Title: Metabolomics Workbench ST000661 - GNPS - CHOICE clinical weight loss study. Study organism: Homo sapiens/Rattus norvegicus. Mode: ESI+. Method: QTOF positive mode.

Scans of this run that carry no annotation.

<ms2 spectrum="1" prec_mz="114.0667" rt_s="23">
<mz>55.0571 69.0787 79.0551 86.0767 114.0679</mz>
<ab>1 1 2 13 100</ab>
</ms2>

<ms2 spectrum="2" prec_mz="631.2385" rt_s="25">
<mz>136.9411 138.9384 270.9485 292.8745 294.8731 299.1391 300.9479 302.9415 352.9507 374.8640 392.9157 466.9495 513.2133 532.8543 532.9855 548.9217 613.2360 631.2355</mz>
<ab>28 22 31 35 38 40 31 22 30 23 24 37 27 23 24 29 22 100</ab>
</ms2>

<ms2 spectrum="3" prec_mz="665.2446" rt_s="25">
<mz>136.9405 229.0894 289.0590 302.9488 315.1342 318.9200 333.1050 387.0394 443.1432 469.0007 469.1465 484.9145 511.1938 529.2307 566.9253 587.2057 647.2238 665.2461</mz>
<ab>16 13 20 12 28 28 15 14 25 14 14 16 13 13 39 21 37 100</ab>
</ms2>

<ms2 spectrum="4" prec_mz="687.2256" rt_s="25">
<mz>136.9385 212.9699 234.9175 294.8707 294.9322 308.8496 310.8479 310.9588 316.9188 332.8994 392.8480 392.9058 483.1373 490.8240 490.8761 490.9300 588.8063 588.8903</mz>
<ab>33 27 22 42 22 35 50 26 21 38 21 57 38 74 26 26 100 64</ab>
</ms2>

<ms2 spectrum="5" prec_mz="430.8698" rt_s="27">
<mz>136.9406 234.9175 332.8945 430.8718</mz>
<ab>97 100 66 8</ab>
</ms2>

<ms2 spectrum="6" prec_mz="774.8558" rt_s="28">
<mz>136.9405 218.9441 234.9151 300.9424 316.9212 332.8936 398.9182 414.8979 480.9267 496.8964 512.8765 578.7704 578.9008 594.8770 676.8369 676.8759 676.9044 774.8570</mz>
<ab>19 17 20 19 58 21 22 20 35 74 8 9 47 67 8 24 14 100</ab>
</ms2>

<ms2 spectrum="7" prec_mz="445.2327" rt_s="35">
<mz>59.0672 119.1025 147.0639 347.0413 385.1103 445.2286</mz>
<ab>32 6 3 5 6 100</ab>
</ms2>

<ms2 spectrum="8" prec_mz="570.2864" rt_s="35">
<mz>116.9685 134.9795 195.0364 376.2609 570.2890</mz>
<ab>15 3 100 3 68</ab>
</ms2>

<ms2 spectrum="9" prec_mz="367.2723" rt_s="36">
<mz>59.0651 226.1263 284.1992 307.2363 310.2184 367.2723</mz>
<ab>3 3 15 10 7 100</ab>
</ms2>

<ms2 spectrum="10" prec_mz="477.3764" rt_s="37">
<mz>102.0930 102.1289 195.0338 209.1272 232.9888 260.1648 292.1975 293.1865 302.1860 351.2360 376.1893 376.2591 376.2816 377.2516 378.2642 417.1646 458.9930 477.3800</mz>
<ab>8 44 4 8 3 4 4 13 23 3 5 89 7 3 7 8 3 100</ab>
</ms2>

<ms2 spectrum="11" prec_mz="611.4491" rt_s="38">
<mz>219.1738 236.1224 236.2026 356.0723 376.2616 555.0865 611.4528</mz>
<ab>28 1 1 2 55 2 100</ab>
</ms2>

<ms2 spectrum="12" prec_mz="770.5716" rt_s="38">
<mz>376.2593 377.2633 378.2660 393.2862 394.2892 395.2917 582.8559 753.5173</mz>
<ab>59 100 56 29 54 31 3 16</ab>
</ms2>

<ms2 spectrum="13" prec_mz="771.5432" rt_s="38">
<mz>376.2600 376.2892 377.0645 377.1125 377.2636 378.2643 379.2679 393.2865 394.2893 395.2351 395.2909 395.7344 396.2366 396.2936 583.3559 583.8620 754.5120 771.5452</mz>
<ab>49 6 4 3 90 100 42 19 56 4 56 4 3 21 6 8 21 41</ab>
</ms2>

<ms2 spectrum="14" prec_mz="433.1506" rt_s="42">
<mz>119.0878 136.0841 147.1156 147.1203 159.0783 175.0155 223.0515 239.0003 244.9999 256.9642 321.0266 332.1420 354.9269 377.0887 388.1946 414.9446 416.2145 433.1525</mz>
<ab>3 1 8 2 2 5 3 2 18 8 9 11 2 9 5 9 11 100</ab>
</ms2>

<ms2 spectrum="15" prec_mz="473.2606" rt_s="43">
<mz>59.0647 116.9700 195.0341 214.9574 237.0784 266.9425 279.0958 306.8684 353.0187 390.9680 394.9787 408.9923 412.9873 413.0840 413.0979 417.0391 432.1532 473.2633</mz>
<ab>36 4 16 2 4 2 13 3 9 9 3 5 3 4 1 1 4 100</ab>
</ms2>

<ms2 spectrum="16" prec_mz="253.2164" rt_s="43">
<mz>59.0632 88.9380 114.9525 116.9688 134.9764 195.0359 235.2170 253.2165</mz>
<ab>50 5 4 82 6 100 3 6</ab>
</ms2>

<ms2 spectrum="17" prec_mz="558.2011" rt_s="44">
<mz>161.9969 324.0091 369.1916 370.0434 400.0209 446.0685 446.0982 456.0836 502.1391 558.2009</mz>
<ab>2 2 3 6 4 14 2 2 71 100</ab>
</ms2>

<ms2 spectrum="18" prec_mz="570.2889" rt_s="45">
<mz>116.9688 134.9792 195.0360 570.2867</mz>
<ab>15 2 100 74</ab>
</ms2>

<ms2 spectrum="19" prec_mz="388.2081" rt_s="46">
<mz>71.0523 175.0152 176.0178 195.0380 196.0377 231.0758 232.0829 244.0760 275.0666 276.0684 276.0868 315.1317 331.1308 332.1339</mz>
<ab>2 34 15 2 4 3 4 4 3 6 3 6 21 100</ab>
</ms2>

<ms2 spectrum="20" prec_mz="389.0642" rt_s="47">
<mz>116.9684 134.9786 152.9894 195.0361 371.0554 389.0659</mz>
<ab>36 4 2 100 15 4</ab>
</ms2>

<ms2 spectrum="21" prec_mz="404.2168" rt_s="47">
<mz>175.0154 231.0782 275.0672 331.1309 387.1931 404.2160</mz>
<ab>23 3 8 82 100 3</ab>
</ms2>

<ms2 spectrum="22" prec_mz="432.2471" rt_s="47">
<mz>116.9688 175.0133 175.0241 195.0377 196.0363 196.0527 227.0372 237.0847 238.0863 275.0681 331.1324 387.1945 390.9687 390.9928 391.1620 415.2078 432.2446</mz>
<ab>4 6 9 8 8 3 2 7 15 9 72 83 33 3 36 29 100</ab>
</ms2>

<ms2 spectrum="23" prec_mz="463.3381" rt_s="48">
<mz>116.9683 131.0832 195.0369 269.1463 289.2148 303.2320 313.2094 351.0253 351.0378 359.2308 384.9705 403.2996 407.0949 409.3290 427.3088 427.3265 444.9988 445.3320</mz>
<ab>11 10 96 17 14 7 8 8 31 20 28 13 100 9 18 15 36 75</ab>
</ms2>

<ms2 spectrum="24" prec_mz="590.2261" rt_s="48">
<mz>83.0505 181.0248 227.0456 257.0654 283.1061 306.8758 313.1223 369.1830 395.0730 396.0788 478.0871 486.0475 488.1162 511.9455 530.1111 534.1638 544.1760 590.2277</mz>
<ab>1 6 1 1 2 1 8 13 1 2 2 2 3 7 4 25 2 100</ab>
</ms2>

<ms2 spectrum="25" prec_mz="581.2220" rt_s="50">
<mz>116.9691 195.0355 295.1080 537.2580 581.2210</mz>
<ab>12 100 4 3 54</ab>
</ms2>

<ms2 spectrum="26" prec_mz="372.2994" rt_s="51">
<mz>85.0307 116.9667 116.9755 117.9724 182.8516 195.0353 196.0389 249.2213 269.0481 269.9547 312.0024 313.2295 330.0104 355.1212 372.3030</mz>
<ab>19 17 11 4 10 44 29 3 9 15 28 6 16 45 100</ab>
</ms2>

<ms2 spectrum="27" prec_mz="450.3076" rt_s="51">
<mz>59.0627 83.0499 163.1203 195.0357 317.2179 337.0253 338.0298 365.2214 390.9733 393.0841 394.0882 409.1776</mz>
<ab>5 4 5 11 7 18 30 7 3 34 100 56</ab>
</ms2>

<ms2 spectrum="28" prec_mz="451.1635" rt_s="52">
<mz>117.0106 147.0210 165.0301 175.0195 275.0653 304.8641 313.1229 321.0236 331.1299 331.1485 377.0866 377.1151 387.1882 387.2073 390.9764 395.1022 433.1563 451.1632</mz>
<ab>1 3 4 11 4 1 6 2 23 3 15 3 8 1 5 41 22 100</ab>
</ms2>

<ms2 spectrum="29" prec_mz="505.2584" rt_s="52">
<mz>59.0643 245.1484 393.0806 447.1961 487.0945 488.2128 505.2613</mz>
<ab>9 5 27 16 3 3 100</ab>
</ms2>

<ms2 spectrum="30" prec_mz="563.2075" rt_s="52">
<mz>59.0636 116.9662 134.9792 195.0382 369.0370 371.0525 563.2061</mz>
<ab>3 14 5 100 14 15 8</ab>
</ms2>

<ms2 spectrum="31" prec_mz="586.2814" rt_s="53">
<mz>116.9681 195.0355 217.0202 308.2068 346.0138 391.1588 392.1702 392.2644 427.1912 526.3340 586.2812</mz>
<ab>18 95 5 2 7 4 10 6 2 4 100</ab>
</ms2>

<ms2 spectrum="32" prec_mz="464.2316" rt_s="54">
<mz>59.0631 59.0714 195.0331 353.1894 391.1473 447.2051</mz>
<ab>3 4 4 15 4 100</ab>
</ms2>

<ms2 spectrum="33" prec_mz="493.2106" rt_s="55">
<mz>165.0249 175.0120 176.9408 195.0347 275.0660 321.0275 331.1318 331.1607 339.0385 377.0905 387.1868 387.2057 395.1004 395.1164 433.1649 449.7394 451.1672 493.2062</mz>
<ab>10 4 5 7 12 10 36 7 5 15 5 19 10 7 24 6 100 52</ab>
</ms2>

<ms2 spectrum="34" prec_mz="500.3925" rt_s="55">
<mz>195.0292 441.1666 447.3495</mz>
<ab>17 100 76</ab>
</ms2>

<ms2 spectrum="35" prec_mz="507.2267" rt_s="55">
<mz>175.0172 195.0341 331.1223 331.1436 363.2517 377.0842 383.9716 395.0978 433.1545 447.0690 451.1618</mz>
<ab>5 29 17 7 16 16 16 20 21 4 100</ab>
</ms2>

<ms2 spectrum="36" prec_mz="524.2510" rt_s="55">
<mz>331.1324 377.0876 387.1921 395.1012 433.1524 451.1645 507.2230 507.2383 524.2543</mz>
<ab>13 7 10 18 14 100 4 3 12</ab>
</ms2>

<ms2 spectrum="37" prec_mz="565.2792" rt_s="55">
<mz>59.0660 116.9674 195.0348 268.9468 310.9930 329.0054 353.0463 371.0526 509.2184 565.2800</mz>
<ab>3 4 30 4 9 16 3 100 6 33</ab>
</ms2>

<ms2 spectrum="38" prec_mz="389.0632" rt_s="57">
<mz>116.9684 134.9793 152.9890 195.0360 329.0064 371.0549 389.0689</mz>
<ab>43 4 3 100 2 16 4</ab>
</ms2>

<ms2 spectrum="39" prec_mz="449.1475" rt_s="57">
<mz>163.0164 244.8270 330.9362 337.0234 337.0503 393.0902 431.0516 449.1509</mz>
<ab>2 4 3 43 7 100 8 51</ab>
</ms2>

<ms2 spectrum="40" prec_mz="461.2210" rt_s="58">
<mz>165.0302 195.0274 267.0630 297.1279 353.1895 461.2196</mz>
<ab>17 2 9 4 28 100</ab>
</ms2>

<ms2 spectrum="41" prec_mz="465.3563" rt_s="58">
<mz>59.0611 59.0689 175.0184 195.0377 197.1469 293.0343 349.0968 405.1602 405.3358 411.3294 429.3261 429.3347 447.3424 447.3538</mz>
<ab>4 9 31 21 3 22 77 100 16 24 28 4 23 17</ab>
</ms2>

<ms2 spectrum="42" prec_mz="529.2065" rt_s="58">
<mz>409.1764 417.0827 428.0126 471.1769 473.1462 529.2077</mz>
<ab>30 7 3 2 100 19</ab>
</ms2>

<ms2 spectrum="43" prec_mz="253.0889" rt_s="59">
<mz>59.0642 116.9686 134.9768 152.9890 195.0359 253.0893</mz>
<ab>37 72 5 3 100 12</ab>
</ms2>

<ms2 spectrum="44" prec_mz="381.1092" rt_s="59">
<mz>116.9661 116.9766 154.9334 195.0399 214.9904 219.8794 239.1298 381.1067</mz>
<ab>9 4 11 23 3 11 14 100</ab>
</ms2>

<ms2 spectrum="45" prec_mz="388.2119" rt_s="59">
<mz>163.0746 175.0125 175.0224 177.1088 195.0359 214.9552 231.0816 259.0713 259.0861 259.1065 315.1355 342.1641 371.1966 371.2242</mz>
<ab>15 28 23 10 29 11 8 8 12 4 100 19 96 15</ab>
</ms2>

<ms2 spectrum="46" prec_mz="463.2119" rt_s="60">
<mz>59.0615 59.0709 195.0381 463.2094</mz>
<ab>5 19 6 100</ab>
</ms2>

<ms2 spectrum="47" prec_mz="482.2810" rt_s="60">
<mz>116.9694 195.0352 196.0401 425.1129 426.1096 426.1408</mz>
<ab>14 100 13 34 38 4</ab>
</ms2>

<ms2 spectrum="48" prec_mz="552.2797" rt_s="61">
<mz>184.0695 195.0390 331.1364 387.1905 387.2058 395.1063 433.1621 451.1409 451.1638 451.1837 517.3882 552.2839</mz>
<ab>14 8 38 4 11 54 29 12 100 24 17 84</ab>
</ms2>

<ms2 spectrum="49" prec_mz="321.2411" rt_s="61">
<mz>239.1335 257.1423 260.9656 280.1602 321.2392</mz>
<ab>21 6 6 5 100</ab>
</ms2>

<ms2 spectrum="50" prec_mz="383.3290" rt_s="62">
<mz>59.0627 81.0801 135.1137 195.0357 213.1613 383.3292</mz>
<ab>4 1 3 4 6 100</ab>
</ms2>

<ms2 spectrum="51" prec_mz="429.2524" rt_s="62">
<mz>59.0639 59.0771 116.9692 156.9951 193.0194 195.0367 235.0657 329.0123 371.0640 429.2502</mz>
<ab>30 5 3 8 10 6 16 11 12 100</ab>
</ms2>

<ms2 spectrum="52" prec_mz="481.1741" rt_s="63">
<mz>83.0499 165.0301 175.0149 181.0261 195.0410 283.1133 313.1206 331.1356 369.0497 369.1885 425.1111 425.1466 481.1743</mz>
<ab>2 8 4 4 18 5 7 2 6 4 55 2 100</ab>
</ms2>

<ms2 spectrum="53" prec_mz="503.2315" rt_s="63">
<mz>59.0642 116.9688 135.1145 165.0326 195.0340 217.0967 217.1118 253.0958 281.2667 297.1227 353.1917 447.1754 485.0567 503.2327</mz>
<ab>4 2 1 3 19 11 4 2 2 1 3 24 5 100</ab>
</ms2>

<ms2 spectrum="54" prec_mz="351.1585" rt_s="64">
<mz>133.0428 193.0628 195.0344 202.0811 218.0732 231.0800 233.0597 249.0906 259.0755 262.0618 277.0865 277.1151 295.0969 309.1679 351.1622</mz>
<ab>3 71 9 5 21 9 29 4 22 11 100 6 11 8 4</ab>
</ms2>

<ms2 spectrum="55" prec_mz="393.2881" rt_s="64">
<mz>57.0731 149.0235 167.0318 175.1487 195.0352 219.1123 275.1766 292.2000 302.1859 333.2698 351.2052 357.2730 374.9806 375.2899 376.2597 393.2855</mz>
<ab>2 21 2 3 3 2 4 2 14 3 5 3 3 6 100 21</ab>
</ms2>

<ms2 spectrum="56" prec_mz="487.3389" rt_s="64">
<mz>148.8842 209.1176 232.9808 324.9076 427.0138 469.3298 487.3346</mz>
<ab>1 4 11 14 49 6 100</ab>
</ms2>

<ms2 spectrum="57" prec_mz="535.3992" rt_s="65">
<mz>135.0853 195.0338 337.0311 345.2431 389.2725 391.2867 481.3814 499.3844 517.3834 535.3997</mz>
<ab>9 22 13 5 34 10 19 8 100 83</ab>
</ms2>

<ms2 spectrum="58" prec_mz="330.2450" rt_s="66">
<mz>69.0717 81.0721 91.0566 91.0694 133.1006 149.0225 161.1280 193.1990 205.0866 217.1903 235.2023 239.0693 289.1483 295.1979 313.1435 313.1683 313.2224 330.2435</mz>
<ab>6 5 65 12 3 71 3 5 23 4 6 12 9 4 54 18 83 100</ab>
</ms2>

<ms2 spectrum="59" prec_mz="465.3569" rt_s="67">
<mz>59.0643 81.0714 195.0393 279.2289 403.3698 411.3236 424.1347 429.3391 447.3425 447.3825</mz>
<ab>9 3 46 45 8 31 16 100 57 33</ab>
</ms2>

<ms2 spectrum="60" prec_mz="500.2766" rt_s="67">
<mz>257.0034 328.2607 359.2606 439.9776</mz>
<ab>11 36 100 14</ab>
</ms2>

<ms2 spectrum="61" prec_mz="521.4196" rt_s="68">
<mz>59.0627 125.0004 133.0981 147.1124 189.1630 195.0340 218.1013 225.0898 347.2983 448.1625 467.3851 479.1828 480.2989 503.4106 504.2381 504.2719 521.4274</mz>
<ab>3 2 11 5 7 13 2 4 5 9 6 15 6 22 100 7 51</ab>
</ms2>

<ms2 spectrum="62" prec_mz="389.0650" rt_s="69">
<mz>116.9683 134.9794 195.0357 371.0532 389.0652</mz>
<ab>38 6 100 16 6</ab>
</ms2>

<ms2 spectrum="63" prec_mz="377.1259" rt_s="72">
<mz>256.9651 256.9889 261.0407 377.1306</mz>
<ab>100 8 26 24</ab>
</ms2>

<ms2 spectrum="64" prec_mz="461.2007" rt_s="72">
<mz>116.9694 195.0351 195.0521</mz>
<ab>4 100 27</ab>
</ms2>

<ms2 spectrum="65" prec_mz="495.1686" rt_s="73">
<mz>184.0726 185.0835 217.0145 217.0223 217.0382 217.0507 301.1457</mz>
<ab>100 9 30 20 15 15 77</ab>
</ms2>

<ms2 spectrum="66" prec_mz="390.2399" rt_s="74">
<mz>116.9679 116.9883 117.9723 134.9770 135.9820 152.9884 195.0352 196.0386 306.1838 328.9999 330.0096 372.0555 390.2382</mz>
<ab>49 3 15 7 3 4 100 96 6 4 5 31 19</ab>
</ms2>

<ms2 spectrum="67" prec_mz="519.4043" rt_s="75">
<mz>59.0625 145.1002 184.0717 185.0760 195.0360 389.3355 393.1007 449.1467 478.2258 501.3081 501.3681 519.4039</mz>
<ab>3 4 21 5 11 18 4 11 16 12 32 100</ab>
</ms2>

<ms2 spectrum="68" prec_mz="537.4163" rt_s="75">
<mz>81.0731 218.2203 259.0765 389.3439 393.0811 403.3582 477.1575 477.2808 501.3891 519.3990 537.4167</mz>
<ab>6 16 17 14 7 7 61 23 71 100 60</ab>
</ms2>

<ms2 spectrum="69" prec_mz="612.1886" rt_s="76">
<mz>223.0525 271.2138 279.1164 281.1286 335.1856 483.0427 539.0890 539.1076 595.1614 595.1840 612.1855</mz>
<ab>7 7 10 7 13 8 6 5 54 6 100</ab>
</ms2>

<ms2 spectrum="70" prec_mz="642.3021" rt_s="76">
<mz>86.0944 104.1086 104.1244 343.1940 436.0921 479.1949 526.2538 526.2855 582.2844 601.1813 606.3064 624.0989 642.3052</mz>
<ab>1 3 3 27 2 8 9 12 29 10 4 2 100</ab>
</ms2>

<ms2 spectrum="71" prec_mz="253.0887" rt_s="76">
<mz>59.0641 88.9375 114.9533 116.9684 134.9777 152.9889 195.0351 253.0885</mz>
<ab>51 4 6 82 6 3 100 10</ab>
</ms2>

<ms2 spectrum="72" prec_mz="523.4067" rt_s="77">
<mz>59.0627 125.0001 127.0026 171.1119 184.0724 185.0762 186.0766 186.0962 187.0851 319.2082 464.2220</mz>
<ab>24 40 12 4 100 67 71 14 19 9 7</ab>
</ms2>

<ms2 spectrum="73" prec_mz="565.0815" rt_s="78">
<mz>116.9682 134.9803 195.0358 268.9477 310.9956 329.0060 353.0463 371.0539 565.0842</mz>
<ab>5 2 32 6 8 12 6 100 11</ab>
</ms2>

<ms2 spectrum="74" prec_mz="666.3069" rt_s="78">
<mz>104.1066 264.0318 367.1936 487.1967 503.1802 550.2573 550.2958 606.2822 666.3025</mz>
<ab>3 1 17 4 7 19 4 40 100</ab>
</ms2>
